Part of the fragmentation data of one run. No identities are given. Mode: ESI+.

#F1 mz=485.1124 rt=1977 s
-----
119.0861[23]
283.2644[104]
485.1147[999]
-----

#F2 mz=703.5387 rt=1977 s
-----
89.0606[73]
133.0825[54]
133.0874[28]
134.0918[18]
177.1166[178]
503.3054[52]
504.3210[383]
686.4900[61]
703.5397[999]
-----

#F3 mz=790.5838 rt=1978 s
-----
89.0584[363]
133.0840[999]
177.1065[128]
177.1145[384]
591.3323[702]
591.3615[937]
-----

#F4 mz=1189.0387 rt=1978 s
-----
155.0646[999]
259.1281[646]
328.1509[242]
345.1542[248]
517.2112[912]
-----

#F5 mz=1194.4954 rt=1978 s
-----
281.0967[49]
969.3766[45]
1194.4935[999]
-----

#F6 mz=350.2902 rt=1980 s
-----
57.0731[137]
59.0353[104]
59.0517[54]
71.0856[395]
72.0874[38]
91.0505[130]
115.0990[146]
171.1122[415]
279.0939[999]
-----

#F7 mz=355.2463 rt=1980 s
-----
51.9419[120]
73.0478[378]
91.0569[159]
164.8729[267]
165.0671[999]
166.0710[107]
196.0907[116]
200.8546[451]
202.8625[59]
207.0030[239]
222.9403[186]
250.9755[471]
254.8715[133]
258.8602[67]
266.9862[136]
266.9971[836]
272.8849[319]
313.9045[295]
-----

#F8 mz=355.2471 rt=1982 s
-----
73.0491[113]
81.0718[17]
152.0598[94]
165.0690[339]
166.0798[187]
200.8452[81]
222.9232[28]
229.0330[29]
250.9595[47]
250.9751[276]
254.8753[182]
266.9873[222]
267.0040[541]
272.8703[31]
355.2505[999]
-----

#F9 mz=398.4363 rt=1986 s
-----
149.0245[225]
212.2406[46]
230.2466[32]
240.1009[82]
266.0881[69]
398.4392[999]
-----

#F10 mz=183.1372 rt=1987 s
-----
50.0166[515]
51.0256[198]
51.9427[100]
55.9356[104]
62.9641[220]
67.9377[286]
77.0388[548]
89.0375[294]
98.9867[690]
115.0513[999]
141.0526[82]
-----

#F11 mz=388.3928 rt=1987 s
-----
73.0482[330]
129.0480[45]
133.0146[11]
147.0690[72]
192.9835[14]
207.0296[64]
222.9380[44]
248.9753[31]
250.9654[381]
265.0262[96]
267.0003[999]
268.9713[32]
281.0477[322]
285.0089[50]
296.3325[153]
355.0685[932]
371.0963[209]
388.3958[456]
-----

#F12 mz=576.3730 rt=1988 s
-----
57.0707[17]
80.9474[30]
111.0407[24]
129.0568[38]
184.8871[15]
185.0807[235]
203.0923[114]
285.2521[57]
303.2668[78]
331.1386[63]
413.2859[999]
413.3064[297]
-----

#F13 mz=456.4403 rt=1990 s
-----
57.0722[16]
70.0696[15]
79.0534[11]
88.0759[9]
102.0938[9]
227.2006[379]
227.2220[18]
256.2622[394]
274.2674[38]
274.2839[10]
456.4375[999]
-----

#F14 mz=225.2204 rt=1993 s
-----
77.0399[52]
96.9394[116]
97.9368[58]
120.9942[97]
147.0425[143]
167.0764[76]
191.0085[122]
192.9990[979]
209.0292[999]
-----

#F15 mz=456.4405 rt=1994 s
-----
57.0765[5]
70.0686[21]
71.0871[8]
88.0795[33]
102.0884[18]
199.1745[23]
227.1979[236]
228.2305[54]
246.2406[30]
255.2346[55]
256.2644[326]
274.2697[8]
274.2896[12]
456.4403[999]
-----

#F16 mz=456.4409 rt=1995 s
-----
88.0743[24]
88.0850[22]
227.1964[262]
228.2430[6]
228.2519[18]
255.2118[25]
255.2318[85]
256.2631[356]
274.2692[68]
456.4396[999]
-----

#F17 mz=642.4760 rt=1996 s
-----
89.0630[50]
255.2280[999]
625.4483[44]
625.4750[400]
642.4675[604]
-----

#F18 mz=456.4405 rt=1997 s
-----
57.0754[13]
70.0685[13]
87.0461[6]
88.0744[17]
102.0944[9]
200.1971[35]
227.1976[233]
228.2280[40]
255.2234[25]
255.2404[20]
256.2635[255]
274.2824[23]
283.2642[108]
456.4346[999]
-----

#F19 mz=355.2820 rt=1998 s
-----
73.0491[49]
152.0601[28]
155.1068[29]
165.0702[123]
168.8577[40]
200.8571[98]
229.0407[70]
230.2455[12]
247.0508[24]
250.9701[250]
266.9916[107]
267.0159[119]
272.8725[38]
272.8843[38]
337.2072[56]
355.2803[999]
-----

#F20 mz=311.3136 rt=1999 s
-----
55.0582[28]
69.0719[63]
81.0696[136]
93.0782[281]
149.0240[184]
207.0385[54]
221.0852[999]
237.1080[58]
-----

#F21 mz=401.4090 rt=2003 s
-----
57.0685[59]
83.0862[55]
268.2994[32]
275.2816[199]
293.2795[337]
310.3137[999]
356.1154[37]
-----

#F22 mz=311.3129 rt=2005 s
-----
73.0467[242]
80.9467[85]
81.0674[85]
83.0888[86]
85.1090[87]
97.0693[47]
134.9970[110]
190.9986[65]
207.0388[543]
221.0843[877]
221.1084[211]
255.2396[75]
311.3102[999]
-----

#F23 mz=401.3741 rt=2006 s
-----
71.0860[44]
80.9479[15]
97.1074[17]
135.1196[30]
137.1320[20]
153.1260[21]
165.0674[11]
275.2633[161]
275.2769[42]
293.2882[245]
310.3091[999]
356.1177[16]
-----

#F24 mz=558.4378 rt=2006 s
-----
133.0844[25]
256.2570[185]
256.2699[132]
556.6468[68]
558.4402[999]
-----

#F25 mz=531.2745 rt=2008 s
-----
91.0530[92]
119.0855[999]
133.0591[102]
133.0702[46]
-----

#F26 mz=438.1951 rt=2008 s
-----
57.0743[23]
89.0589[325]
133.0872[649]
239.1503[805]
421.3535[444]
438.1911[999]
-----

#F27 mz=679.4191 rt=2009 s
-----
174.0047[37]
679.4230[999]
-----

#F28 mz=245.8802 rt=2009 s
-----
70.0655[826]
79.0528[376]
96.0846[138]
134.0625[653]
201.0362[400]
201.0507[999]
228.1293[426]
228.2199[213]
-----

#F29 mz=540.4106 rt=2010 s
-----
57.0724[32]
73.0301[98]
80.9524[26]
89.0587[41]
147.0668[139]
149.0617[70]
256.2630[321]
281.0536[192]
282.0577[96]
283.0474[892]
283.2630[193]
284.2746[145]
284.2960[242]
311.2852[657]
327.1974[52]
394.6613[228]
394.9799[114]
395.1370[114]
395.3067[171]
419.0458[59]
495.3846[319]
540.4171[999]
-----

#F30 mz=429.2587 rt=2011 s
-----
303.3043[125]
321.3340[86]
338.3221[88]
338.3437[816]
341.0136[44]
429.2629[999]
-----

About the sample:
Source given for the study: vinegar
Mass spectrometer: Agilent 5977B,  TripleTOF5600
Sample: material: commercial vinegar
Study: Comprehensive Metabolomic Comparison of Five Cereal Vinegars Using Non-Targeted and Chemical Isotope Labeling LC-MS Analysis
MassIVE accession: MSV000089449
